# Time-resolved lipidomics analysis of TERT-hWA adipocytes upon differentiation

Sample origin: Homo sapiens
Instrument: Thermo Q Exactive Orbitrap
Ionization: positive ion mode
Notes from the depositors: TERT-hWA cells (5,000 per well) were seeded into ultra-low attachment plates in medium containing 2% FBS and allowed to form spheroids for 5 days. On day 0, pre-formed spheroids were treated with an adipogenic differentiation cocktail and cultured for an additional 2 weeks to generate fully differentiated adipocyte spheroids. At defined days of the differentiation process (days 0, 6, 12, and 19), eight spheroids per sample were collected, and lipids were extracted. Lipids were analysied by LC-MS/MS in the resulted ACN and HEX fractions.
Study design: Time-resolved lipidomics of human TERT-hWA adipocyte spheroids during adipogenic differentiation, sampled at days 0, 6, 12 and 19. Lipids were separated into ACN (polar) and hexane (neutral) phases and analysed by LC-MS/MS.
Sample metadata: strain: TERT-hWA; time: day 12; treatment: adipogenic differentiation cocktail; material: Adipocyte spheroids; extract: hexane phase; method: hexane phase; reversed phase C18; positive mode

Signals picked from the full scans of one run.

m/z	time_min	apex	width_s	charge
603.534	20.18	3.3e5	16	1
268.212	20.18	2.2e5	500	-
475.415	20.23	9.9e4	46	-
272.258	20.23	7.7e4	43	-
964.855	20.27	3.6e5	21	1
938.704	20.27	3.6e5	24	1
853.640	20.27	2.1e5	16	-
1047.657	20.27	2.0e5	16	-
853.810	20.27	1.1e5	11	-
300.217	20.27	7.8e4	59	-
563.369	20.27	7.6e4	27	-
257.190	20.27	7.4e4	40	-
497.424	20.27	6.6e4	56	-
850.885	20.32	3.0e5	13	-
312.326	20.32	1.3e5	56	-
979.668	20.36	2.2e5	16	-
1125.674	20.36	1.4e5	13	-
344.228	20.36	1.4e5	805	-
319.284	20.36	1.3e5	19	-
326.254	20.36	1.0e5	51	-
290.284	20.36	9.7e4	349	-
848.951	20.41	3.0e5	13	-
849.000	20.41	1.6e5	13	-
584.474	20.41	1.5e5	800	-
296.207	20.41	1.2e5	786	-
1048.660	20.41	1.1e5	21	-
583.378	20.41	1.1e5	187	-
306.243	20.41	1.0e5	792	-
388.254	20.41	1.0e5	310	-
295.211	20.41	8.1e4	96	-
913.892	20.45	2.2e5	13	-
902.740	20.45	1.4e5	21	-
538.164	20.45	1.3e5	64	-
295.227	20.45	1.2e5	736	-
284.266	20.45	8.2e4	62	-
355.288	20.45	7.1e4	40	-
362.226	20.45	7.0e4	34	-
313.274	20.49	1.9e5	752	-
285.298	20.49	1.1e5	27	-
845.741	20.49	9.7e4	51	-
308.280	20.54	3.1e5	1006	-
556.443	20.54	2.0e5	733	-
585.528	20.54	1.7e5	43	-
875.701	20.54	1.6e5	13	-
600.469	20.54	1.5e5	873	-
948.735	20.54	1.5e5	26	-
836.681	20.54	1.4e5	16	-
1031.674	20.58	3.6e5	19	1
730.584	20.58	3.2e5	16	1
938.837	20.58	3.1e5	13	1
822.905	20.58	2.8e5	16	-
570.458	20.58	2.7e5	1278	-
953.656	20.58	2.0e5	13	-
1099.661	20.58	1.6e5	13	1
333.300	20.58	1.3e5	137	-
255.196	20.58	1.3e5	786	-
767.694	20.58	1.0e5	24	-
658.511	20.58	1.0e5	735	-
351.330	20.58	9.6e4	416	-
610.541	20.63	1.8e5	43	-
381.340	20.63	7.8e4	61	-
772.274	20.67	7.1e4	54	-
914.816	20.76	3.6e5	43	-
584.525	20.76	3.3e5	67	-
253.216	20.76	9.4e4	784	-
798.669	20.76	7.6e4	13	-
893.758	20.80	2.5e5	37	1
291.253	20.80	1.8e5	722	-
300.290	20.80	1.5e5	735	-
283.226	20.80	7.0e4	40	-
497.424	20.80	5.4e4	24	-
978.848	20.85	1.1e5	35	-
883.715	20.89	3.3e5	22	1
947.746	20.89	1.5e5	19	1
839.713	20.89	1.0e5	22	-
815.711	20.94	2.7e5	19	1
780.744	20.94	1.4e5	14	-
848.837	20.94	1.3e5	13	-
283.190	20.94	8.2e4	781	-
336.128	20.94	7.0e4	22	-
267.159	20.94	6.2e4	21	-
799.679	20.98	3.9e5	35	1
841.668	20.98	2.9e5	30	1
922.729	20.98	1.7e5	13	-
548.828	20.98	8.6e4	24	-
416.374	20.98	8.6e4	431	-
616.815	20.98	7.7e4	30	-
358.250	20.98	7.1e4	35	-
374.063	20.98	6.8e4	35	-
857.700	21.03	2.8e5	19	1
702.864	21.03	1.8e5	331	-
940.833	21.03	1.4e5	30	1
505.863	21.03	1.2e5	24	-
441.298	21.03	1.1e5	22	-
560.424	21.03	9.5e4	524	-
957.788	21.03	9.0e4	27	-
393.298	21.03	8.1e4	16	-
651.867	21.03	7.7e4	32	-
559.517	21.03	6.8e4	22	-
587.548	21.03	6.6e4	22	-
641.838	21.03	6.4e4	32	-
272.222	21.03	6.0e4	48	-
422.326	21.03	5.9e4	11	-
770.852	21.07	1.2e5	304	-
429.240	21.07	1.1e5	22	-
255.058	21.07	9.9e4	27	-
867.681	21.07	7.9e4	22	-
286.907	21.07	7.9e4	30	-
815.653	21.07	7.9e4	16	-
425.215	21.07	7.4e4	14	-
377.327	21.07	7.3e4	714	-
322.186	21.07	6.9e4	30	-
577.538	21.07	6.0e4	14	-
986.911	21.12	3.9e5	19	1
324.217	21.12	3.0e5	48	-
975.759	21.12	2.5e5	16	1
972.897	21.12	2.0e5	19	1
358.201	21.12	1.7e5	38	-
569.433	21.12	1.1e5	16	-
945.869	21.12	1.1e5	14	-
305.252	21.12	8.4e4	38	-
274.881	21.12	7.7e4	30	-
441.788	21.12	7.4e4	24	-
301.900	21.12	7.0e4	19	-
470.246	21.12	6.9e4	22	-
261.110	21.12	6.6e4	22	-
313.162	21.12	6.3e4	22	-
933.788	21.16	3.1e5	19	1
902.724	21.16	2.3e5	19	1
903.746	21.16	1.7e5	24	-
919.775	21.16	9.2e4	22	-
256.850	21.16	9.0e4	56	-
573.850	21.16	7.2e4	22	-
408.916	21.16	6.7e4	21	-
684.803	21.16	6.3e4	22	-
915.820	21.21	2.4e5	43	-
314.269	21.21	2.3e5	412	-
309.227	21.21	1.8e5	1079	-
965.733	21.21	7.8e4	11	-
379.252	21.21	6.0e4	43	-
313.366	21.25	1.8e5	741	-
273.139	21.25	8.9e4	307	-
838.837	21.25	8.0e4	64	-
527.365	21.25	7.7e4	27	-
380.337	21.30	3.3e5	1124	-
859.775	21.30	2.6e5	16	-
439.383	21.30	1.9e5	942	-
324.275	21.30	1.6e5	1124	-
941.716	21.30	1.6e5	29	-
1007.705	21.30	1.4e5	11	-
760.221	21.30	1.1e5	727	-
300.217	21.30	9.0e4	167	-
1015.852	21.30	8.2e4	13	-
708.511	21.30	7.6e4	43	-
939.714	21.34	3.6e5	19	-
1017.733	21.34	3.2e5	19	1
966.735	21.34	2.3e5	19	1
1085.719	21.34	2.3e5	19	1
992.887	21.34	2.1e5	19	1
980.852	21.34	1.3e5	24	1
1153.702	21.34	1.2e5	13	1
1075.687	21.34	1.1e5	16	1
878.922	21.34	9.7e4	11	-
256.176	21.34	7.4e4	722	-
422.290	21.34	6.9e4	48	-
694.832	21.34	6.4e4	24	-
571.462	21.39	9.0e4	719	-
328.248	21.39	8.0e4	288	-
828.809	21.39	7.0e4	27	-
485.359	21.39	6.4e4	24	-
832.776	21.43	1.4e5	13	-
362.226	21.43	5.8e4	21	-
312.253	21.43	5.8e4	45	-
271.227	21.47	8.8e4	794	-
400.233	21.47	7.5e4	40	-
940.718	21.52	2.3e5	32	-
966.870	21.52	2.2e5	19	1
860.808	21.52	1.7e5	13	1
322.187	21.52	7.1e4	547	-
288.253	21.52	7.1e4	16	-
913.700	21.56	3.1e5	19	1
833.760	21.56	3.0e5	13	-
881.827	21.56	2.8e5	40	-
1059.704	21.56	2.3e5	19	1
851.655	21.56	1.4e5	11	-
1127.691	21.56	1.2e5	16	-
284.267	21.56	8.6e4	720	-
355.288	21.56	8.0e4	27	-
557.446	21.56	6.0e4	19	-
991.715	21.61	2.9e5	19	1
981.688	21.61	1.2e5	11	-
942.848	21.61	1.1e5	35	-
1049.675	21.61	1.0e5	16	1
332.999	21.61	6.1e4	59	-
368.425	21.61	5.8e4	40	-
989.834	21.65	1.0e5	19	-
921.790	21.70	1.1e5	19	1
283.175	21.70	6.1e4	32	-
871.759	21.74	8.8e4	40	-
272.258	21.74	7.0e4	56	-
